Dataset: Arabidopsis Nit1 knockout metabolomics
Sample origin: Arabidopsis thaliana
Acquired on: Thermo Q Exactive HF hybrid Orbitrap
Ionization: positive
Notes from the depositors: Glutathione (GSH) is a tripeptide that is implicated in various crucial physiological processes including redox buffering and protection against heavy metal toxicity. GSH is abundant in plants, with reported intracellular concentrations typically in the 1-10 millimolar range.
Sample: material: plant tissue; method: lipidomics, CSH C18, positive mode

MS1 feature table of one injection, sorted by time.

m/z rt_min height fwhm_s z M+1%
350.2546 5.09 6.0e5 3 - -
823.6049 5.09 5.7e5 3 - -
436.3426 5.09 5.6e5 3 - -
478.3899 5.09 4.6e5 3 - -
228.1053 5.09 4.4e5 5 - -
188.0551 5.09 4.2e5 5 - -
187.0578 5.09 3.9e5 4 - -
200.3840 5.09 3.5e5 3 - -
817.5232 5.10 1.1e6 3 1 43
281.1655 5.10 5.9e5 4 - -
738.5054 5.10 3.8e6 6 - -
586.4390 5.10 6.2e5 3 1 51
279.1516 5.10 4.9e5 4 - -
740.5137 5.10 4.3e5 3 - -
832.5838 5.10 3.8e5 2 - -
214.1481 5.10 3.3e5 6 - -
202.6468 5.12 6.8e5 3 - -
924.2706 5.12 6.5e5 3 1 61
202.6525 5.12 4.3e5 3 - -
803.6289 5.12 8.0e5 4 - -
716.8682 5.13 7.8e5 2 - -
179.3782 5.14 3.7e6 3 - -
179.3833 5.14 2.4e6 3 - -
717.4520 5.14 1.8e6 4 - -
739.5096 5.14 1.6e6 6 - -
179.6290 5.14 9.0e5 3 - -
554.5154 5.15 1.7e6 3 1 33
923.5169 5.15 7.2e5 4 - -
184.0736 5.15 9.2e5 3 - -
214.1015 5.15 8.2e5 3 - -
711.2780 5.15 4.8e5 3 - -
196.3937 5.16 3.0e6 3 - -
196.3995 5.16 1.9e6 3 - -
924.5208 5.16 9.0e5 3 1 28
895.5230 5.16 5.5e5 1 1 61
196.6499 5.16 5.0e5 3 - -
786.5069 5.16 5.0e5 3 - -
619.5305 5.18 3.2e6 3 1 48
601.5200 5.18 9.1e5 3 - -
840.5877 5.19 2.1e6 3 1 53
392.7784 5.19 6.0e5 3 - -
981.5937 5.19 4.1e5 3 - -
988.6914 5.19 3.7e5 5 - -
827.5651 5.20 3.6e6 2 1 47
814.5606 5.20 3.0e6 3 1 48
556.5309 5.20 2.7e6 2 1 37
764.5224 5.20 2.6e6 2 1 43
756.5547 5.20 1.7e6 2 1 44
341.3056 5.20 9.9e5 4 1 13
643.5308 5.20 9.6e5 2 1 35
185.6314 5.20 7.6e5 2 - -
209.0810 5.20 6.8e5 2 - -
478.3898 5.20 6.4e5 3 - -
832.5841 5.20 5.9e5 2 - -
279.1528 5.20 5.6e5 4 - -
765.6180 5.20 5.3e5 2 - -
191.0706 5.20 5.3e5 2 - -
165.0914 5.20 4.6e5 1 - -
304.2090 5.20 4.4e5 2 - -
185.6365 5.20 4.2e5 4 - -
240.1616 5.20 3.6e5 3 - -
185.8824 5.20 3.6e5 2 - -
445.3682 5.20 3.3e6 3 1 37
644.5615 5.20 8.5e5 3 1 53
801.5501 5.20 8.2e5 2 1 54
580.4943 5.20 7.7e5 3 1 43
171.1494 5.20 5.2e5 15 - -
991.6357 5.20 4.6e5 3 - -
922.5681 5.20 3.9e5 5 - -
941.5396 5.20 3.5e5 1 - -
585.4304 5.20 3.4e5 4 - -
214.1009 5.21 1.1e6 5 - -
778.5966 5.23 7.0e5 3 1 37
986.6792 5.23 1.0e6 4 1 64
885.5546 5.25 3.9e6 7 1 60
226.8767 5.25 2.8e6 5 2 38
227.1272 5.25 2.0e6 5 2 16
226.8839 5.25 1.7e6 5 2 40
227.1344 5.25 1.3e6 5 - -
836.6361 5.25 6.4e5 3 1 56
629.2257 5.25 5.5e5 4 1 62
517.4860 5.25 3.3e5 4 - -
994.6288 5.27 2.3e6 4 1 78
1008.6464 5.27 8.3e5 4 1 80
909.6326 5.27 7.4e5 3 - -
948.6623 5.28 2.4e6 3 1 50
749.5348 5.28 2.0e6 5 1 42
475.3788 5.28 1.1e6 3 1 34
792.5631 5.28 7.4e5 8 1 61
907.3870 5.28 5.9e5 4 - -
826.5962 5.28 5.3e5 4 1 46
191.0706 5.28 5.1e5 3 - -
552.4311 5.28 4.7e5 4 - -
801.6598 5.28 3.6e5 6 - -
953.6151 5.28 3.0e6 2 1 55
771.5162 5.28 2.3e6 2 1 53
921.5033 5.28 2.0e6 3 1 55
814.5602 5.29 9.3e5 3 - -
769.4894 5.29 8.9e5 7 1 41
887.4957 5.29 6.8e5 2 - -
